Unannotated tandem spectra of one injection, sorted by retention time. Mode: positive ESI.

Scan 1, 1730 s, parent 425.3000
       m/e     RA [%]
  123.1165          1
  140.1429         42
  141.1463         20
  149.0594          1
  177.1266          3
  217.1579          2
  225.1818          2
  285.1842          1
  313.1579          1
  325.2338          3
  341.2465          9
  369.2437          6
  397.3088          2
  425.3036        100

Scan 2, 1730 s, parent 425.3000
       m/e     RA [%]
  149.0754          2
  177.1589          5
  195.0478          6
  217.2427          4
  219.1753          5
  303.2838          5
  313.1497          6
  325.3296          6
  341.2720         24
  350.3710          2
  351.3799          3
  365.3927          6
  368.3681          3
  369.3246        100
  397.3279         12
  406.4189         11
  407.3146         27
  408.3073          4

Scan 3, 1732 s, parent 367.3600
       m/e     RA [%]
  109.0665         12
  111.1504          6
  123.1202         16
  125.0459          6
  137.0075          8
  151.1295         14
  165.1118         13
  179.1696          7
  193.1966          9
  207.1147         10
  225.2328          7
  255.1453          6
  265.2869          6
  307.3021         10
  311.2391          6
  331.3426         25
  349.3448        100
  350.3445          7

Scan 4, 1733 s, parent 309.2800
       m/e     RA [%]
   96.0821          9
   97.0565         10
  123.0140         13
  137.0859          9
  169.1701          8
  179.1350          5
  183.1273          8
  193.1887          8
  207.1699          7
  211.2039          4
  221.2372          4
  231.1728          4
  235.2327          4
  239.2450          4
  251.1567          3
  277.3097          4
  291.3465        100
  292.2524          7

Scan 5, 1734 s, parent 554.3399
       m/e     RA [%]
  199.1935          5
  207.0289        100
  207.9886          4
  221.1273         21
  235.0273          6
  311.2597         19
  325.1959         10
  415.3006          3
  441.2270         10
  497.8630          3
  519.3082         47
  535.6202          6
  536.5337         14
  537.3951         10
  538.3651          3

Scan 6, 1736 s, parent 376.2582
       m/e     RA [%]
  110.0833         21
  179.0794          5
  193.2305          4
  207.0990          7
  208.2202          4
  236.2187         16
  291.1215          7
  292.2676          5
  293.3088         21
  302.2347         14
  320.2836         10
  331.3569          7
  334.2247          5
  340.2419          6
  348.3020          5
  357.3653         18
  358.3296        100
  359.3147         25

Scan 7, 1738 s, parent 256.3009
       m/e     RA [%]
   97.0728          5
  110.1061          2
  122.9730          7
  138.1317          6
  139.1365          4
  159.9774          2
  179.2252          4
  196.2284         59
  197.0719         10
  210.2587         11
  213.1690          2
  214.2437          9
  220.1275         16
  221.2282         73
  238.2836         78
  239.2339        100
  240.2812          5

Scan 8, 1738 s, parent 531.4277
       m/e     RA [%]
  140.1067         26
  265.1767         12
  377.3015         10
  404.2763         11
  419.2993        100
  531.4249         52

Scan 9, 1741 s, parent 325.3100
       m/e     RA [%]
   95.0854         16
   97.1010         16
   99.0804          8
  109.1009         25
  111.1166         14
  121.1011          7
  123.1165         24
  137.1321          9
  139.1115          6
  149.1320         13
  151.1478          9
  163.1475          8
  289.2881          9
  295.2994          7
  296.2948          6
  297.2968          9
  307.2990         14
  325.3063        100

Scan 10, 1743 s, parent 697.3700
       m/e     RA [%]
  102.1275         73
  103.1308         14
  120.9660         12
  171.1371         15
  227.2000         12
  311.2941         15
  329.2426          8
  482.2566          6
  500.2647          8
  538.3158         10
  539.3135          7
  556.3285         12
  557.3306          9
  577.5181         48
  599.4985         33
  637.3040        100
  640.3814         12
  641.3842          8

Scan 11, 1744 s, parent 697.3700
       m/e     RA [%]
  538.3924          5
  577.6721          7
  581.4782          3
  593.4557          3
  594.4666         12
  595.5541          7
  599.6473         35
  636.7274          5
  637.3897        100
  638.3808         38
  639.4208          9
  640.5536         17
  641.6087          7
  654.5126          3
  655.4924          5
  678.5296         11
  679.6559         15
  680.6475          3

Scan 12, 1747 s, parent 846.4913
       m/e     RA [%]
  210.1442         75
  227.2272         96
  253.2409         35
  576.3873         18
  661.7828         52
  705.4823         25
  726.6951         19
  733.7258         40
  734.7292         39
  748.6902         25
  759.7495         29
  761.4308         80
  783.5533         37
  788.5542         26
  810.7073         34
  828.0021         31
  828.7860        100
  829.6176         44

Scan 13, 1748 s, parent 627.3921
       m/e     RA [%]
  283.3548          9
  341.3783         14
  457.5417          9
  507.1017         12
  515.5569         49
  525.8355         12
  542.2856         28
  551.5491          9
  567.3599         15
  569.3766         63
  570.6495         44
  571.6794         13
  583.7891         13
  591.6016          9
  595.5608         23
  609.5797        100
  610.4157         62
  611.4991         12

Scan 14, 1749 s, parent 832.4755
       m/e     RA [%]
  196.1481         37
  355.2798         76
  429.1946         13
  562.5524         20
  647.8979         13
  712.6698         17
  719.7096         15
  720.6356         56
  745.5785        100
  747.4379         65
  756.7961         22
  769.6520         55
  774.1268         21
  796.6968         34
  800.6061         14
  813.9271         20
  814.6487         82
  815.7684         97

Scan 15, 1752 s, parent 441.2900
       m/e     RA [%]
  385.2284         79
  441.2910        100

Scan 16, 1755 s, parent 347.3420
       m/e     RA [%]
  109.1505         11
  122.9412         14
  137.0692          8
  151.1558         13
  165.1429         13
  179.1068         14
  192.9081         12
  207.1736         11
  221.2000         14
  234.9587         13
  249.2786         14
  263.2712         21
  273.2966         10
  277.3171          8
  287.1291          8
  289.2443         13
  291.2872         29
  329.2987        100

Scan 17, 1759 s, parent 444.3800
       m/e     RA [%]
  223.1219          5
  224.1909          4
  300.3359         52
  311.3300          7
  318.2229          7
  324.2589          3
  325.4031          6
  358.7094          5
  366.3503          3
  370.3845          3
  384.3553          9
  385.3150          4
  386.3101         16
  387.2882         10
  388.2570         36
  409.4633          3
  426.4467        100
  427.3274         22

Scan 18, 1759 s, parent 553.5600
       m/e     RA [%]
  117.0700        100
  123.1162         39
  181.1409         33
  184.0732         55
  206.1548         38
  231.9573         39
  254.8769         35
  293.1138         43
  299.8470         40
  323.8829         38
  325.1944         53
  332.8935         33
  338.9151         35

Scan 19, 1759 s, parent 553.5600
       m/e     RA [%]
  199.1482          7
  283.2678          7
  285.3055         12
  311.2988         15
  413.2623          7
  465.5224         11
  477.4543          7
  479.4781         18
  493.5245         26
  494.4029          7
  495.5025         23
  497.2978         21
  498.1268         10
  511.5957          6
  517.6562         14
  521.4565          9
  535.5228        100
  536.4442         38

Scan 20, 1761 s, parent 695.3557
       m/e     RA [%]
  425.1507         18
  575.5212         11
  593.5349         39
  594.5728         12
  595.5872         14
  597.5664         19
  609.5507         12
  610.3551         23
  621.6014         28
  634.5477         14
  635.6605         62
  637.4709         29
  639.4396         45
  660.6274         11
  664.5789         12
  676.6105         54
  677.5761        100
  678.5268         31

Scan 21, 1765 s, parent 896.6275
       m/e     RA [%]
  199.1551         58
  227.2225        100
  331.2880          2
  359.2814          2
  459.4090          3
  487.5021          4
  503.3966          4
  531.4137          3
  811.5210          3
  878.8362          5
  879.7363         25

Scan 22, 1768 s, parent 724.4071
       m/e     RA [%]
  583.4985         13
  603.4352         16
  625.6515         98
  626.6396         50
  637.5002         46
  639.4890         28
  649.7563         14
  661.4476         21
  663.7159         40
  664.6653         24
  665.7043         31
  666.5306         18
  680.6676         13
  688.7041         15
  689.5841         13
  705.7064         61
  706.5862        100
  707.6337         55

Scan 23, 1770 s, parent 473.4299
       m/e     RA [%]
  123.0475          5
  237.2046          7
  247.0823          4
  251.1604          4
  328.3684          6
  351.3519          5
  353.3427          5
  361.2654          4
  385.2863          5
  413.2707         12
  415.4052         12
  417.3017         37
  429.5198          6
  437.4189          7
  441.3890          5
  445.4792          4
  455.4068        100
  456.3482         28

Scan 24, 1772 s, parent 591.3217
       m/e     RA [%]
  309.2005          6
  365.2052         10
  458.4586         86
  459.4956         49
  478.4764          7
  479.4392         10
  503.3900         11
  517.5309          6
  529.4476          9
  531.5881         20
  533.2670         16
  543.3596         31
  545.5582          7
  555.5823          8
  559.3808        100
  572.5996         23
  573.5349         84
  574.4907         25

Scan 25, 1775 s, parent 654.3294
       m/e     RA [%]
  297.3471          2
  569.2012          3
  582.6219          3
  593.9872          3
  594.6277          4
  596.5617          6
  597.3714          5
  598.4274          8
  618.5509          3
  619.6148          3
  622.6465          2
  635.4842          3
  636.5531         19
  637.3871        100
  638.1733          5

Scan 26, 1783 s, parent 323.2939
       m/e     RA [%]
   95.0854         68
   97.1010         34
  109.1010         99
  111.1166         28
  113.0595        100
  123.0803         35
  123.1165         93
  127.0751         34
  137.0957         37
  137.1321         81
  141.0906         29
  151.1478         64
  155.1062         38
  165.1633         33
  183.1374         28
  277.2883         32
  305.2831         47
  323.2909         71

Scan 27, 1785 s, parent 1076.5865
       m/e     RA [%]
  325.1190          6
  341.2715          5
  475.3598          4
  569.4325          5
  609.3730          7
  625.2916          9
  703.4956          4
  741.4882         12
  755.4977          7
  759.5177         23
  775.5009          6
  909.6873         22
  947.7687         10
  991.4231          4
 1003.6147          9
 1041.6199         25
 1058.6282          8
 1059.6831        100

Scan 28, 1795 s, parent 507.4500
       m/e     RA [%]
  239.1708          7
  240.1537          3
  281.1862          7
  282.1953         21
  283.1752          8
  351.3054         36
  352.3016         23
  353.2912          2
  393.3906         10
  394.3941        100
  395.3584         59
  395.9642          3
  489.4353          9

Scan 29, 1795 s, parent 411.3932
       m/e     RA [%]
  138.0945         29
  139.0804          9
  156.1116         26
  256.3153         32
  257.2313         13
  282.3156         10
  298.3357         10
  312.3450         14
  322.2584          7
  351.3656          7
  352.3831         11
  355.2780         16
  383.4110         12
  392.4120         15
  393.4404         48
  394.4558         12
  395.4635         31
  396.3965        100

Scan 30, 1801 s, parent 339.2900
       m/e     RA [%]
   83.1055          6
   95.1295          6
  109.0732          6
  167.1363          5
  226.2494          5
  241.2767          9
  255.3210         10
  267.1813         11
  281.2581          9
  283.2488         17
  293.3179          6
  297.3232          5
  303.3217         22
  307.3383          6
  311.3080          6
  320.3136          9
  321.2898        100
  322.3306          9

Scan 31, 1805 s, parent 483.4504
       m/e     RA [%]
  184.1797         10
  225.1596         12
  255.1307         18
  293.2357          7
  297.2422          8
  342.3780          9
  382.3565         25
  383.3051         12
  409.3595         12
  423.2888         14
  425.4065         35
  427.3654         40
  437.4235         10
  447.3923         10
  451.4201          9
  464.5228         20
  465.4333        100
  466.3965         32

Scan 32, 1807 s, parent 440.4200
       m/e     RA [%]
  266.2918          5
  268.1000          5
  282.2715          5
  310.3517          5
  314.2170          4
  324.3494          5
  342.3777          4
  355.4065          6
  358.3532          9
  380.3703          7
  381.2623          5
  382.4198         60
  384.2409         15
  404.4887          9
  405.4101          9
  412.3938          4
  422.4241        100
  423.3974         62

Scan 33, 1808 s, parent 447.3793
       m/e     RA [%]
  123.0912          6
  233.2214          4
  321.3563          7
  325.3557          4
  335.2986          7
  362.4093          8
  373.3555         10
  387.4259          9
  389.3319         22
  390.3575          7
  391.3145         31
  403.4236          7
  405.4993          7
  411.4951         12
  415.4222          5
  429.4513        100
  430.4038         18
  431.2003         19

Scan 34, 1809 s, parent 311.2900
       m/e     RA [%]
  111.0472          5
  137.1242          5
  149.0501          4
  167.1029          6
  191.1663          8
  199.1465          5
  205.1967          6
  209.1592          5
  213.1817          7
  227.2340          7
  233.2458         11
  237.3008          6
  253.2893          7
  255.1630         31
  261.3296          5
  269.2678         10
  275.3382         20
  293.3527        100

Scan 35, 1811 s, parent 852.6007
       m/e     RA [%]
  199.1203         59
  227.2110        100
  459.4442          4
  487.3117          5
  834.5356          4
  835.7416         27

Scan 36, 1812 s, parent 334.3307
       m/e     RA [%]
  123.1333         16
  124.0844          9
  134.9887          4
  152.1789          4
  165.2057          5
  179.2165          5
  198.2498          6
  207.2030         10
  208.2001          9
  210.2452          4
  226.2572          5
  276.3033          7
  277.2765          5
  289.3629          6
  292.2933          5
  299.3099         25
  316.3354         77
  317.3574        100

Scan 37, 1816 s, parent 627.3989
       m/e     RA [%]
  227.1261         11
  228.2183          7
  341.3904          7
  465.4608          9
  478.4884          7
  514.4952          7
  515.3130         11
  525.4762          7
  539.6356          8
  542.4289         15
  553.3356          8
  567.5582         17
  569.3914         25
  571.4722          8
  583.3918          7
  591.4349          8
  609.4714        100
  610.5385         25

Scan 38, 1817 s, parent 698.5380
       m/e     RA [%]
  210.2543          4
  311.3026         54
  371.2450          3
  372.3445          3
  600.5050         13
  611.5083          8
  613.2396          3
  637.9495          5
  638.5934          5
  640.5514          3
  642.4949          4
  654.3134          3
  656.4277         12
  663.5278          5
  679.7343          3
  680.7672         17
  681.6254        100
  698.5440          9

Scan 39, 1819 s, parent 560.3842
       m/e     RA [%]
  448.5016          8
  473.4362         55
  475.3393         11
  497.4048         10
  499.4187          9
  500.5150          9
  501.6505          9
  502.3762          9
  503.3463         17
  504.3759         10
  515.4506          7
  516.5067         12
  524.5683          9
  525.6661         10
  527.7088          7
  541.5364         29
  542.5041        100
  543.4855         51

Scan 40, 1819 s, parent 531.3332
       m/e     RA [%]
  156.1381          3
  309.1606         17
  345.1246          3
  363.1340          2
  401.1863          4
  418.2909          8
  419.1969          7
  419.2968          3
  441.2543         10
  443.2341          4
  446.3584          3
  475.2598        100

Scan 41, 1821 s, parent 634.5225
       m/e     RA [%]
   98.0964          1
  140.1067          5
  256.1509         13
  368.2760         18
  410.2738         39
  450.3547          2
  480.4007         42
  506.4154          1
  522.3985         57
  562.4795          4
  619.4998          2
  634.5242        100

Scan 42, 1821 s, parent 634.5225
       m/e     RA [%]
  368.3507          2
  410.3806         24
  480.4977         31
  521.7896          5
  522.5154        100
  523.4510          3
  562.5632          3
  616.4848          4
  617.4980          6
  619.5996          4

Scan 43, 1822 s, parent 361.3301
       m/e     RA [%]
   89.1183         10
   98.9526          3
  103.0197          5
  115.1223          3
  119.1430         39
  136.9118        100
  141.1187          3
  225.2180         10
  263.1380          5
  269.3215         11
  287.2280         16
  305.1573         57
  306.0377          4
  307.1243          5
  313.2280         58
  319.0410          7
  325.2890          9
  343.3217         22

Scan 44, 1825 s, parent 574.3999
       m/e     RA [%]
  461.4531         18
  462.4606         26
  473.4190         40
  474.3753         27
  475.2913          9
  486.5439          9
  489.1815         12
  514.4940          9
  515.4708         35
  516.4855         15
  517.4190         15
  518.4159         13
  519.2159         15
  538.0840         32
  539.1855         17
  555.6317         39
  556.5193        100
  557.4730         34

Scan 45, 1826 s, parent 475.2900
       m/e     RA [%]
   93.0631          3
  109.1006          3
  129.0688          3
  297.7449          2
  305.0894          4
  306.0950         12
  307.0980         13
  309.1586          6
  321.1141          5
  361.1553         12
  362.1589         45
  363.1612         75
  363.2489          9
  365.1755          4
  417.3680         11
  418.2219         30
  419.2250        100
  437.9944          3

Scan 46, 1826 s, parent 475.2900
       m/e     RA [%]
  418.2743         84
  419.1943        100
  457.4821          5
  458.4325         10

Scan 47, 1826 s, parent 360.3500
       m/e     RA [%]
   97.0645         11
  109.1004          8
  115.0749         28
  133.9948         16
  188.8273          8
  191.1057        100
  192.1090         50
  203.8513          7
  230.2613          8
  251.0455         20
  259.9297          9
  263.0458         57
  304.0797         42
  305.0924         94
  314.1856         10
  342.2783         93
  356.9746          9

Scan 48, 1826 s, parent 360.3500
       m/e     RA [%]
   97.0992          6
  115.1063         50
  141.0944          2
  191.0650          5
  192.0703          6
  263.1794         10
  304.2797          8
  305.1323        100
  305.8828          2
  307.1811         11
  316.3130          3
  319.2039         12
  341.6945          3
  342.3655         22
  343.3282         12

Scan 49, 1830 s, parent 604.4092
       m/e     RA [%]
   95.0853          3
  109.1011          2
  133.0856          5
  227.2001        100
  228.2034         29
  491.3922          2

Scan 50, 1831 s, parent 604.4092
       m/e     RA [%]
  132.0656         19
  227.2007        100
  228.1926         33
  363.0310          3
  379.4359          3
  385.1270          4
  407.3958          3
  450.6980          3
  491.4488         15
  492.5389         12
  519.4081          4
  543.5369          3
  544.4077          4
  545.5491          3
  546.4810          4
  585.5710          6
  586.5413         17
  587.5414          7

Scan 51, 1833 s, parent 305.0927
       m/e     RA [%]
  123.1449         10
  135.1718          7
  137.1060         12
  151.1969         11
  175.1879         13
  189.1400         12
  203.1553          9
  207.2116          9
  233.2666          7
  235.2707          8
  245.1682          8
  247.2467         14
  249.2988          8
  251.0877         51
  263.0605         96
  277.2202          8
  287.2931        100
  288.0979          6

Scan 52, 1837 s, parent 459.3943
       m/e     RA [%]
  291.3103         14
  328.3604         24
  331.9817         14
  333.2622         17
  337.2398          8
  339.2282          7
  357.2482          5
  367.3867          4
  399.2517         14
  401.3553          8
  403.3127         58
  413.3251          7
  415.3063          6
  423.5183         11
  425.4685          5
  427.3620          6
  441.3192        100
  442.3841         47

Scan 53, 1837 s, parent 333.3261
       m/e     RA [%]
   95.0486          8
  123.0872         12
  135.0663          5
  137.0835          9
  151.1265         11
  163.1931          4
  165.2154         10
  189.0520          4
  193.1417          7
  207.2186         14
  221.2774          6
  249.3021          6
  263.2829          4
  275.2475          4
  277.2112          8
  315.2513         43
  316.2676          5
  333.3244        100

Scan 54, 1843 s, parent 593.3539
       m/e     RA [%]
  263.1360         12
  475.5779          8
  491.1986          8
  505.5900          8
  508.3696         48
  509.3302         12
  517.5718          8
  519.5518          9
  533.5732         32
  535.5408         26
  536.6351         12
  537.4991         11
  557.6323         17
  561.7452          8
  574.7877         26
  575.5919        100
  576.5292         16
  585.2107         34

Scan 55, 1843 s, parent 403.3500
       m/e     RA [%]
   95.0852          7
   96.0889          3
  123.1160          3
  140.9557          2
  149.0591         14
  185.7876          3
  217.1204          3
  242.1723          2
  312.2952          3
  342.1629          2
  367.3287          5
  382.4481          2
  383.3278          5
  384.3320          9
  385.3365        100

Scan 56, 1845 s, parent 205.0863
       m/e     RA [%]
   99.1045          6
  105.1099          6
  114.0348          8
  121.1632         36
  123.1069         12
  134.1317         18
  135.0779         61
  144.9215         22
  147.0932         31
  148.1281          9
  149.0721         97
  159.1942         12
  161.1985          7
  163.1445         61
  171.0940          6
  177.2063         25
  187.1404         73
  188.1397        100

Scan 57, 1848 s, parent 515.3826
       m/e     RA [%]
  321.1860         25
  389.2216          6
  403.4261          6
  413.4974          5
  417.4348          5
  430.3071          7
  431.2141          7
  443.4911          6
  455.3501         14
  457.4940         15
  459.3421         30
  471.4643          5
  473.3857          6
  479.5783          9
  480.4893          4
  496.8314         15
  497.5029        100
  498.4893         23

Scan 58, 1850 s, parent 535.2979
       m/e     RA [%]
  131.0163          7
  167.0467          8
  193.0425         12
  207.0998         18
  297.1370         16
  311.1417         12
  337.2000         20
  363.3271          9
  377.3556         13
  413.2402         19
  414.6500          7
  415.2633        100
  447.4698          6
  475.5165         10
  477.4500         25
  516.4927         11
  517.4460         44
  518.4783          8

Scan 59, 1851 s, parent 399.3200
       m/e     RA [%]
  167.0022          3
  183.0718          3
  193.1500          4
  199.0456          4
  216.9668          3
  255.2959          4
  299.1871         18
  309.3298          3
  321.0833          7
  323.3536          2
  343.2755          4
  353.3550          5
  363.3288          4
  380.4576         31
  381.4112        100
  382.2538          9

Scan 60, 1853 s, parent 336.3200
       m/e     RA [%]
   83.0800         19
  111.1487         19
  125.1397         10
  138.1143          8
  152.0054          9
  164.1485         12
  178.2032         18
  192.0647         20
  206.1812         22
  208.1507         14
  210.1497          9
  220.1741         24
  222.1997         15
  234.2739         14
  236.1907         11
  248.2925         16
  318.2993        100
  319.2903          9

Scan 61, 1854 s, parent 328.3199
       m/e     RA [%]
   97.1011         13
  111.1167          7
  125.1321          2
  156.1744          8
  212.2366          7
  267.2682          3
  280.2995          3
  282.3151         11
  298.3102         24
  300.3255        100
  310.3099         50

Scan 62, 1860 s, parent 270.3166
       m/e     RA [%]
  110.9274          7
  123.0644          7
  156.1831          9
  162.9840          6
  166.1778          4
  167.0822          5
  185.1720          4
  207.1642          7
  210.2334         28
  212.2296         17
  213.1635          5
  214.2032          8
  224.2460          6
  227.1657          7
  234.2184         29
  238.2524          5
  252.3076        100
  253.2468         54

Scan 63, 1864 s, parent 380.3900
       m/e     RA [%]
  212.2420          8
  226.2056          9
  240.2677         13
  254.2794         14
  268.2317         16
  282.3028         24
  296.2961         25
  306.3429          4
  320.2854          6
  321.3402         16
  322.3915          5
  324.3911         26
  338.4086        100
  344.4077          6
  352.4051          8
  361.6923          6
  362.3833         69
  363.2854         15

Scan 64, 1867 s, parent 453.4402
       m/e     RA [%]
  190.9811         23
  233.2038         37
  247.2370          4
  309.3040          5
  327.2819          5
  365.2877          7
  369.2924          4
  379.2378          5
  393.4404          8
  397.3788         37
  406.4626         10
  409.4531          4
  411.2111          9
  417.3799          9
  418.3865          4
  421.4836          4
  435.4504        100
  436.4079         33

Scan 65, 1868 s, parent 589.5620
       m/e     RA [%]
  306.2452         98
  311.2809         28
  365.3929         13
  391.3477          8
  435.5348          7
  477.3195         35
  501.5345         11
  502.5351        100
  503.4142         14
  515.5838         12
  529.5690         20
  531.5303         29
  533.5251         15
  553.4609         13
  557.5240         16
  571.4601         98
  572.5609         39
  580.8340          7

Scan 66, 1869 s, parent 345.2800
       m/e     RA [%]
  149.0630         20
  177.2160          6
  201.1482        100
  201.8809         11
  203.1265          7
  219.0741         18
  223.2721          6
  231.2496          6
  233.2833          9
  243.2348          7
  245.1255          7
  261.2423         11
  275.3118          6
  287.3182          6
  289.3476          6
  309.3470          7
  327.3563         68
  328.3163         11

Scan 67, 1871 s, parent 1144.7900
       m/e     RA [%]
  287.3040          6
  315.3298         12
  331.2195          5
  359.4006         36
  419.3542          5
  425.3724          4
  487.4192          6
  531.4072          7
  575.5455          6
  601.5579          6
  619.3988          7
  663.5096          5
  707.6279          6
  751.6316          4
  839.6622          4
  901.7931         21
 1126.8221         25
 1127.9000        100

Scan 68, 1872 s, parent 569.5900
       m/e     RA [%]
  284.2801         50
  285.3238        100
  286.3493         51
  287.0028          3
  511.4716          4
  513.5131          4
  551.4670         10
  552.5304          6

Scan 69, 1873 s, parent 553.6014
       m/e     RA [%]
  123.0423         33
  123.1163         40
  138.1266         30
  140.1425         33
  149.0587         30
  163.1115         33
  164.9186         33
  184.0721        100
  199.1843         30
  204.1003         54
  213.9737         29
  225.2166         34
  312.6874         28
  364.3399         56
  365.3417         32
  379.3633         45
  479.4141         56
  481.2080         27

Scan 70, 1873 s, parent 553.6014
       m/e     RA [%]
  270.3205         21
  284.3471         21
  365.3875         11
  441.2698         10
  465.4349          8
  468.3656          9
  469.3813         12
  479.4744         18
  493.5010         29
  495.4418         32
  496.6526         13
  497.3830         36
  510.2896          7
  517.6105         10
  518.5771         12
  521.5941         14
  535.3633        100
  536.3702         45

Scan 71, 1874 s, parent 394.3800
       m/e     RA [%]
  109.1418          7
  152.1155          7
  156.1231          5
  165.1546          5
  296.3561          7
  321.3692          5
  334.3595          8
  336.2812         11
  338.3733          6
  348.4296          5
  350.3719          5
  352.3640          6
  358.3217          7
  366.4341          7
  375.7311          7
  376.4118        100
  377.3626         62
  394.3764         10

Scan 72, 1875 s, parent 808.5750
       m/e     RA [%]
  227.2713        100
  270.3366          3
  459.4512          4
  460.6929          2
  465.6927          2
  466.3398          3
  487.4297          8
  609.4266          3
  706.5808          2
  748.6295          5
  749.6161          2
  777.1056          2
  790.6549         17
  791.6492         42
  792.5898          2

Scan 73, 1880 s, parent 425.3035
       m/e     RA [%]
  185.0713          2
  257.1117          2
  267.2155          2
  271.2098        100
  283.2016         15
  299.2780          5
  303.2243          6
  313.2461          9
  323.2318         15
  324.3056          3
  327.2034         32
  339.1776          8
  341.2555          3
  351.3406          2
  367.3025          2
  369.2845         30
  389.4064          2
  407.4001         17

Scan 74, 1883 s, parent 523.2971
       m/e     RA [%]
  117.1048         14
  193.2018         10
  221.1039         12
  297.1003          3
  309.1198          8
  325.1707         43
  401.1441        100
  445.3996          2
  504.6993          3
  505.4031          6

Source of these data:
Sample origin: Homo sapiens
Mass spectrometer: LTQ Orbitrap Velos
Material: primary human airway epithelial cells
Time: 48 h
Treatment: mock infection
Method: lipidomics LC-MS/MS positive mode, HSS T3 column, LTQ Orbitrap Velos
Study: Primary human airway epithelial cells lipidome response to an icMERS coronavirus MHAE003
